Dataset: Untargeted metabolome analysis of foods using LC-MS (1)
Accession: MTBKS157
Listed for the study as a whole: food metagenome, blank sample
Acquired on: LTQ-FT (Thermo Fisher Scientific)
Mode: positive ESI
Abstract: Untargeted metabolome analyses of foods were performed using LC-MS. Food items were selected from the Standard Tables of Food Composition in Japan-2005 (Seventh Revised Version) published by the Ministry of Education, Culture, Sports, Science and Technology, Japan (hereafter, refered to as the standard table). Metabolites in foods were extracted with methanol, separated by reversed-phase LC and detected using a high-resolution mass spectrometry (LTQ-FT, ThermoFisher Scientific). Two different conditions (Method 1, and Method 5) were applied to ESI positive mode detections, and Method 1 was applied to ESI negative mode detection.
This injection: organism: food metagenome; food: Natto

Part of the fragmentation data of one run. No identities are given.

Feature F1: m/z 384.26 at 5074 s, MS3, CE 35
m/z,int
366.229,90
356.285,100
338.566,28
257.885,5
254.186,43
237.055,12
219.169,13
171.786,6
163.162,7
147.988,76
129.881,29

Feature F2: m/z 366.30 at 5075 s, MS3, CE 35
m/z,int
348.398,21
338.284,55
324.392,13
320.312,12
237.184,100
219.250,62
163.145,7
130.017,92
126.774,6

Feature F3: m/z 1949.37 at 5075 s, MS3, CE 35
m/z,int
1949.342,6
1931.511,21
1927.538,8
1912.445,100
1906.037,9
1903.236,7
1894.759,45
1881.831,8
1878.691,9
1854.452,53
1826.555,21
1823.484,10
1806.198,11
1716.387,7

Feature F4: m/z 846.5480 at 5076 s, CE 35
m/z,int
829.458,83
801.649,77
800.628,90
798.713,89
794.970,66
794.063,58
793.439,38
732.312,54
699.481,70
658.426,81
599.397,40
585.510,44
550.849,100
329.261,71

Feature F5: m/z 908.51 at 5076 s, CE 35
m/z,int
891.477,10
890.415,100
874.537,31
868.032,12
842.878,13
827.684,10
821.237,16
819.600,11
808.502,12
792.348,9
742.357,11
680.473,9
537.345,9
462.708,9

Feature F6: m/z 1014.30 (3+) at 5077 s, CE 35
m/z,int
1999.373,20
1998.248,38
1993.517,18
1989.265,26
1988.427,57
1986.281,25
1985.321,14
1970.196,14
1967.424,12
1956.386,100
1924.734,18
1908.839,21
1891.274,17
1818.616,14

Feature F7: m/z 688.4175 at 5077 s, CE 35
m/z,int
679.116,31
671.001,45
670.100,100
634.206,18
628.580,20
597.403,21
572.877,22
544.449,24
540.491,22
539.339,21
527.550,48
444.050,29
412.217,33
377.226,19

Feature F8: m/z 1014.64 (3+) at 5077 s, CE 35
m/z,int
1999.485,12
1997.840,8
1996.030,15
1988.588,9
1973.951,100
1967.250,15
1963.980,9
1950.337,14
1941.672,15
1927.601,10
1922.812,32
1915.565,28
1913.139,8
1885.620,10

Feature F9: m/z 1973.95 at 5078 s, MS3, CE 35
m/z,int
1971.891,15
1957.218,8
1956.154,6
1939.794,7
1935.418,100
1928.085,16

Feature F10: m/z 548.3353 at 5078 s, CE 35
m/z,int
530.280,23
337.364,100
212.067,42

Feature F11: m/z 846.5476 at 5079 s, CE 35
m/z,int
829.601,45
828.706,100
824.360,32
812.648,51
811.710,26
809.807,52
801.583,35
800.438,54
770.897,37
760.971,26
743.063,28
718.096,23
688.486,24
341.300,21

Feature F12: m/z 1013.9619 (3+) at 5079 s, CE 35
m/z,int
1995.960,10
1993.968,30
1990.030,7
1984.365,20
1981.434,100
1980.749,20
1978.170,7
1972.953,20
1969.663,18
1962.551,7
1899.690,9
1894.617,45
1882.355,11
1641.169,9

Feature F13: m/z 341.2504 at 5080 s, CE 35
m/z,int
323.255,100
247.210,5

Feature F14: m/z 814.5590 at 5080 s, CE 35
m/z,int
796.538,89
795.431,47
770.457,18
744.992,14
738.484,18
726.268,100
665.287,14
659.581,14
649.559,23
630.362,22
554.708,25
518.580,14
462.896,24
318.242,12

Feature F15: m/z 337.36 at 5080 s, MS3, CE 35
m/z,int
319.408,30
316.656,70
293.163,83
263.326,100
245.502,72
233.020,34
199.346,37
193.263,73
179.091,83
175.046,63
163.120,88
136.928,39
127.022,44
121.227,36

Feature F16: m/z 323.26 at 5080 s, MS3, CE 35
m/z,int
305.306,100
295.290,13
247.343,30
245.331,30
235.069,11
211.189,10
205.152,10
197.126,27
183.101,40
169.057,16
154.945,9
143.146,11
116.709,10
94.901,11

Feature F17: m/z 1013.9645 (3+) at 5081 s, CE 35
m/z,int
1990.759,56
1984.578,20
1977.902,26
1975.461,20
1974.011,100
1972.799,39
1971.752,56
1965.233,34
1963.845,17
1942.861,21
1930.157,25
1923.202,29
1905.109,19
1886.752,91

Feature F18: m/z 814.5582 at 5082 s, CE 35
m/z,int
796.654,100
795.808,78
792.710,14
766.129,10
765.313,18
738.706,20
671.813,22
649.784,13
642.673,15
613.676,13
529.648,15
507.853,21
442.118,11
411.361,10

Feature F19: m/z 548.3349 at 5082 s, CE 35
m/z,int
530.370,17
529.628,6
337.389,100
212.121,35

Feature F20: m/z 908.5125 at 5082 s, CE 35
m/z,int
892.257,100
875.396,16
870.317,25
791.077,14
722.442,7
704.717,11
688.324,17
676.515,43
664.631,9
594.400,8
480.509,7
478.442,17
463.146,24
422.061,18

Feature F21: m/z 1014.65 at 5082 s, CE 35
m/z,int
995.855,44
988.709,22
964.701,21
964.086,25
939.500,51
890.829,100
860.940,33
766.496,54
765.388,48
736.454,26
706.638,36
336.988,30
330.274,69
319.157,27

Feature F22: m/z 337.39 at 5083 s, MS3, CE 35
m/z,int
263.496,56
257.131,71
245.298,65
215.421,34
161.260,38
146.979,30
136.993,30
135.087,100
133.421,66
121.073,50
104.959,23
95.022,26

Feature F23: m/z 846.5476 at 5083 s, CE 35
m/z,int
828.671,100
827.455,36
815.138,9
810.450,28
800.554,37
799.657,73
786.826,10
778.487,8
733.538,18
728.620,17
687.468,9
685.613,8
681.453,10
459.118,9

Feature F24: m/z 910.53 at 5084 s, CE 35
m/z,int
898.276,27
892.753,100
892.075,54
867.170,25
847.927,38
801.923,31
772.484,74
730.834,36
722.520,56
707.646,34
660.178,37
566.308,74
540.373,25
500.287,31

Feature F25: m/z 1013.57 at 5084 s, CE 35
m/z,int
994.854,100
977.597,45
969.003,36
859.820,10
701.720,41
668.596,13
638.719,37
444.824,27
412.376,11

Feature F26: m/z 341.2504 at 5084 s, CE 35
m/z,int
323.279,100
247.208,7
231.131,4

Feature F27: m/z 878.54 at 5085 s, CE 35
m/z,int
860.394,80
831.493,27
790.692,100
789.782,23
778.824,47
746.787,42
744.436,32
698.266,24
688.556,41
682.580,37
580.876,28
518.391,35
458.331,35
366.227,25

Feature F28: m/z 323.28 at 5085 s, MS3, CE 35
m/z,int
305.178,100
295.125,30
279.304,21
267.030,11
255.207,16
247.407,13
245.306,27
211.162,18
205.158,18
197.240,29
183.118,55
165.219,20
135.182,12
121.011,18

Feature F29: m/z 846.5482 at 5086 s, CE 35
m/z,int
828.456,100
827.273,13
810.531,42
800.728,12
800.042,11
799.117,22
794.547,12
778.752,12
773.569,14
768.894,11
746.301,9
552.683,11
551.487,17
386.079,15

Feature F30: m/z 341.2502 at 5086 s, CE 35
m/z,int
323.319,100
247.213,6
231.113,8

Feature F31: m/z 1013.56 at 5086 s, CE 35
m/z,int
1006.837,61
997.793,40
994.849,34
983.357,27
964.463,25
896.384,23
850.684,47
842.398,63
778.577,54
683.242,100
636.480,24
629.710,20
548.374,25
458.347,34

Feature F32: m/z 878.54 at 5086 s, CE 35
m/z,int
860.926,52
860.277,73
840.871,29
834.092,39
804.357,30
790.490,85
789.403,31
778.823,42
762.373,34
760.568,100
754.107,48
748.255,31
746.458,29
688.632,56

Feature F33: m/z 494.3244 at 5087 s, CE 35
m/z,int
476.373,100
184.085,18

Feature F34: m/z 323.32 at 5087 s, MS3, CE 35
m/z,int
305.404,100
295.267,9
287.209,10
265.359,7
247.358,41
245.350,23
239.301,20
183.105,36
180.945,10
179.141,11
177.173,7
169.057,36
154.879,8
140.865,8

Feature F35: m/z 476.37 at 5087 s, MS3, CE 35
m/z,int
458.715,29
458.052,9
448.210,8
435.423,16
417.329,100
389.217,4
348.395,6
313.364,9
280.926,8
219.191,8
184.033,13
181.071,60
131.360,7

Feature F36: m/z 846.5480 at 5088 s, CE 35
m/z,int
828.519,83
827.341,34
812.822,7
810.549,44
800.545,34
799.581,100
785.035,14
770.945,12
753.763,8
728.318,12
715.499,7
688.697,8
680.605,8
600.466,7

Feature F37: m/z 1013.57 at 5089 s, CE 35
m/z,int
999.305,48
995.452,99
969.680,47
951.145,58
830.768,50
812.711,54
788.536,100
765.500,36
688.647,35
683.013,61
643.521,55
600.371,43
553.581,67
549.745,38

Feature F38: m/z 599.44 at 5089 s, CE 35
m/z,int
589.878,15
581.678,58
581.011,28
555.465,9
553.240,15
507.547,20
503.244,9
498.410,14
468.486,29
428.348,14
427.330,13
426.523,12
417.374,10
412.345,100

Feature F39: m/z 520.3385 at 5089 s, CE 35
m/z,int
503.119,5
502.340,100
184.043,13

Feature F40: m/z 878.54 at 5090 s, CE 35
m/z,int
861.236,16
860.485,100
859.471,19
844.464,33
832.457,24
790.293,18
760.515,24
744.461,42
730.035,21
716.614,28
714.665,19
688.563,42
676.560,20
659.543,15

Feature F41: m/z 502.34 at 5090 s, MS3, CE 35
m/z,int
443.386,100

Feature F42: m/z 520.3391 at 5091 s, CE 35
m/z,int
502.418,100
413.302,8
184.062,21

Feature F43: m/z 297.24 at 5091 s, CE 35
m/z,int
279.263,100
261.112,8
239.278,7

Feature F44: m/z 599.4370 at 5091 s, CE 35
m/z,int
590.505,42
589.308,9
581.451,27
575.813,5
553.915,27
540.163,7
537.635,8
468.242,6
429.168,10
412.268,100
408.799,18
384.296,20
351.147,6
340.368,5

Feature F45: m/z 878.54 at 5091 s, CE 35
m/z,int
860.660,100
859.879,26
844.655,68
842.150,35
832.493,35
826.696,41
790.378,31
789.405,43
786.659,31
778.406,27
765.307,46
760.269,37
676.871,24
675.227,26

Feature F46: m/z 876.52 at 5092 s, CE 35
m/z,int
858.453,29
857.664,7
842.333,10
839.670,6
830.510,28
827.583,7
818.244,7
788.414,100
776.350,7
772.902,5
760.379,10
678.471,7
675.441,6
598.429,5

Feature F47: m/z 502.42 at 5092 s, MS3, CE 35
m/z,int
443.283,100
415.727,5
163.156,8
149.981,5

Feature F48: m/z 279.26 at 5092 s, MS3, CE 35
m/z,int
261.261,100
243.219,29
233.423,19
221.150,19
219.422,18
203.183,25
187.073,40
179.208,25
174.967,15
169.008,12
166.875,11
158.985,9
147.198,25
92.933,23

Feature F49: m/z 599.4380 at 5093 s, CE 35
m/z,int
588.045,12
582.483,7
581.522,17
580.873,18
566.342,9
564.380,14
563.636,9
553.315,12
498.934,9
429.320,6
426.264,9
412.284,100
385.475,6
212.891,8

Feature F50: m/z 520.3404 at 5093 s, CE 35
m/z,int
502.395,100
184.109,21

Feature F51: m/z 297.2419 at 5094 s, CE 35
m/z,int
279.179,100
261.311,9
251.082,5
239.119,10
219.117,4
197.069,4

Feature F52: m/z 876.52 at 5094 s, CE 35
m/z,int
858.650,29
857.795,7
824.476,12
798.407,9
794.850,6
788.505,100
753.118,9
747.772,17
745.902,9
675.500,42
674.428,7
612.107,7
566.950,8
496.656,7

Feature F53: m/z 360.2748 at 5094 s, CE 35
m/z,int
342.246,100

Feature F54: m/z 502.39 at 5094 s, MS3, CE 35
m/z,int
443.428,100
348.228,5
307.283,5
162.911,4

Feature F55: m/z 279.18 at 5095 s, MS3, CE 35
m/z,int
261.132,100
243.226,33
233.098,9
221.169,19
203.179,8
197.220,9
187.275,11
172.987,10
169.034,9
165.002,9
163.058,8
161.195,10
149.031,12
137.047,7

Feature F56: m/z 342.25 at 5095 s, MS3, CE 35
m/z,int
324.350,100
314.305,27
296.407,23
237.379,23
219.298,6
188.309,13
171.911,6
136.156,6
129.957,10
105.835,7

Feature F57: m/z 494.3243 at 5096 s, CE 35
m/z,int
476.362,100
184.050,20

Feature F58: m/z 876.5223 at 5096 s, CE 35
m/z,int
859.557,7
858.427,56
842.685,10
830.596,20
827.752,10
788.610,100
787.850,14
736.338,6
725.152,9
684.953,7
675.563,16
674.483,9
606.609,9
382.087,9

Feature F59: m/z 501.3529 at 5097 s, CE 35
m/z,int
483.241,5
370.245,100
342.094,7

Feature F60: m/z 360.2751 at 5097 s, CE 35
m/z,int
342.172,100
324.203,5

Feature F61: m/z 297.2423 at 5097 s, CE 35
m/z,int
279.233,100
261.192,5
251.164,6
239.163,9
197.127,5

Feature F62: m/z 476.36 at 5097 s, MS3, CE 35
m/z,int
458.238,11
417.395,73
384.665,19
245.178,7
240.024,10
180.924,100

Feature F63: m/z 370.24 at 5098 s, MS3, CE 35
m/z,int
352.192,27
342.178,100
324.753,12
258.182,6
240.274,32
223.145,5

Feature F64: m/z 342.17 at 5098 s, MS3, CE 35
m/z,int
324.296,100
314.247,35
296.256,40
237.280,14
219.492,15
162.998,4
129.906,10
105.952,35

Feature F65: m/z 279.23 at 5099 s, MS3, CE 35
m/z,int
261.339,100
238.395,8
237.427,7
235.237,9
221.186,10
219.350,8
203.075,9
181.008,8
169.055,11
161.064,10
155.101,8
151.205,13
137.260,17
95.029,8

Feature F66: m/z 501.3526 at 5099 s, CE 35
m/z,int
483.458,7
370.301,100
342.078,5

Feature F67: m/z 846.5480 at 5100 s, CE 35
m/z,int
829.607,65
828.592,100
823.807,27
811.584,31
810.916,54
803.575,24
801.641,26
800.508,18
767.356,30
761.446,26
728.791,40
727.508,21
414.255,31
366.394,28

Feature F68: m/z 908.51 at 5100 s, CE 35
m/z,int
891.223,25
890.417,100
889.611,24
874.552,47
856.528,20
843.069,18
808.406,31
790.758,26
720.479,17
688.668,35
675.564,20
605.076,16
598.213,20
429.257,15

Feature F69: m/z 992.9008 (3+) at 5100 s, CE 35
m/z,int
1998.591,26
1997.308,11
1995.026,4
1991.454,12
1974.426,25
1972.934,100
1951.177,6
1925.843,9
1266.188,4
1183.788,5
911.528,4

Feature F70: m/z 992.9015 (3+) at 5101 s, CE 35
m/z,int
1997.614,29
1987.642,7
1983.698,5
1963.158,6
1959.913,6
1949.373,9
1930.421,100
1925.210,57
1897.268,7
1832.290,6
1719.876,6
1406.875,5
1322.902,12
841.968,6

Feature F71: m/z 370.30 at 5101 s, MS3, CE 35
m/z,int
352.224,23
342.224,100
324.866,16
240.181,23
222.869,4
129.819,4

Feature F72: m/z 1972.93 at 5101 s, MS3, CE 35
m/z,int
1970.916,22
1969.120,12
1967.848,100
1957.086,26
1956.148,9
1938.540,22
1912.346,12
1908.119,8
1866.136,60
1852.370,72
1851.266,10
1821.719,12
1759.936,14
1652.427,9

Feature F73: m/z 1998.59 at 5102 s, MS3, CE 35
m/z,int
1996.220,24
1994.848,36
1993.766,44
1991.917,35
1983.632,27
1978.589,36
1962.339,43
1958.147,9
1954.062,13
1920.179,9
1912.770,100
1888.490,20
1879.603,41
1874.040,30

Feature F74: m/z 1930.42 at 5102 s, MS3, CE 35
m/z,int
1922.405,10
1914.466,20
1907.325,100
1901.143,11
1893.841,10
1870.356,7
1849.781,7
1846.920,10
1812.882,4
1808.679,13
1748.509,5
1664.458,5
1655.528,4
908.497,4

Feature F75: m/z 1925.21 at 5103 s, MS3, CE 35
m/z,int
1923.462,11
1921.399,100
1920.607,5
1916.658,37
1914.641,26
1904.323,15
1901.791,21
1900.157,5
1897.214,25
1892.980,5
1872.329,10
1841.153,95
1818.504,6
1788.995,11

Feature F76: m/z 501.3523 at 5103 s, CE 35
m/z,int
483.267,9
482.354,6
370.191,100
342.284,5

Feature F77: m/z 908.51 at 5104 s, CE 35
m/z,int
891.492,11
890.300,100
874.368,28
872.479,55
862.518,33
808.310,20
726.253,24
664.231,29
658.485,53
622.966,20
586.577,25
564.329,8
517.773,12
289.323,19

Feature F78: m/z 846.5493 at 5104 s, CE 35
m/z,int
829.502,84
828.845,66
800.692,75
787.525,17
766.578,100
760.374,60
733.285,17
729.275,22
689.697,12
609.608,20
607.665,36
589.404,14
492.543,8

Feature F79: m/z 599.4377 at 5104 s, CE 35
m/z,int
591.842,20
583.140,13
582.293,100
573.548,11
564.461,27
563.740,9
486.018,17
469.214,29
427.193,12
426.195,16
413.205,85
412.160,44
385.291,18
214.772,8

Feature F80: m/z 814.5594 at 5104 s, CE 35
m/z,int
796.833,51
796.193,100
779.678,21
778.057,52
769.687,21
716.520,59
683.445,33
659.423,21
630.159,16
593.129,26
590.367,22
516.447,25
512.176,30
344.208,24

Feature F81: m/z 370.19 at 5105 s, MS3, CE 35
m/z,int
352.327,36
342.184,100
324.776,32
257.945,6
240.186,26
223.081,7

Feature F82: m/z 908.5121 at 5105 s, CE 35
m/z,int
890.487,100
889.462,18
880.972,10
874.467,19
872.577,27
849.225,23
834.909,16
808.573,9
789.397,8
777.949,12
746.692,14
707.468,8
630.308,8
566.735,7

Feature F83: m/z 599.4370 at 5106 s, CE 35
m/z,int
591.585,8
582.483,37
581.817,38
575.708,6
564.402,11
507.541,14
499.421,8
468.981,25
430.311,7
428.366,6
427.306,8
413.284,81
412.293,100
245.228,6

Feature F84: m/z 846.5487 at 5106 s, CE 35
m/z,int
829.581,65
828.675,100
810.548,16
801.545,26
800.539,41
799.372,15
792.587,20
784.300,17
755.332,35
734.651,25
728.362,24
688.668,45
630.185,21
614.902,16

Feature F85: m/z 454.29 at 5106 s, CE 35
m/z,int
436.231,100
393.331,5
313.254,69

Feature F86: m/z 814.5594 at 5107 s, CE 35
m/z,int
796.688,45
778.120,48
775.110,37
759.526,100
747.691,75
739.606,29
698.424,37
681.247,58
680.044,41
673.405,36
500.545,22
478.982,24
454.068,24
416.363,25

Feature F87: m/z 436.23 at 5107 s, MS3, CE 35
m/z,int
418.415,10
393.218,100
313.384,5
250.539,5

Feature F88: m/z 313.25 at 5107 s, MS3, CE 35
m/z,int
257.289,100
239.026,15
221.179,14
163.080,5
137.084,5
122.987,23
120.971,5
117.097,7
110.751,9
96.578,7
94.964,10

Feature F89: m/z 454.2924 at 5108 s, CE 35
m/z,int
436.307,100
313.303,52

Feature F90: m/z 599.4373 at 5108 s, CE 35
m/z,int
583.979,4
583.197,5
582.307,42
535.422,5
532.485,4
527.422,4
523.664,5
521.150,5
469.257,6
451.419,4
426.273,20
413.258,78
412.282,100
385.166,10

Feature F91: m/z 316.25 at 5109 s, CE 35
m/z,int
299.213,11
298.235,100
156.169,10
105.896,99
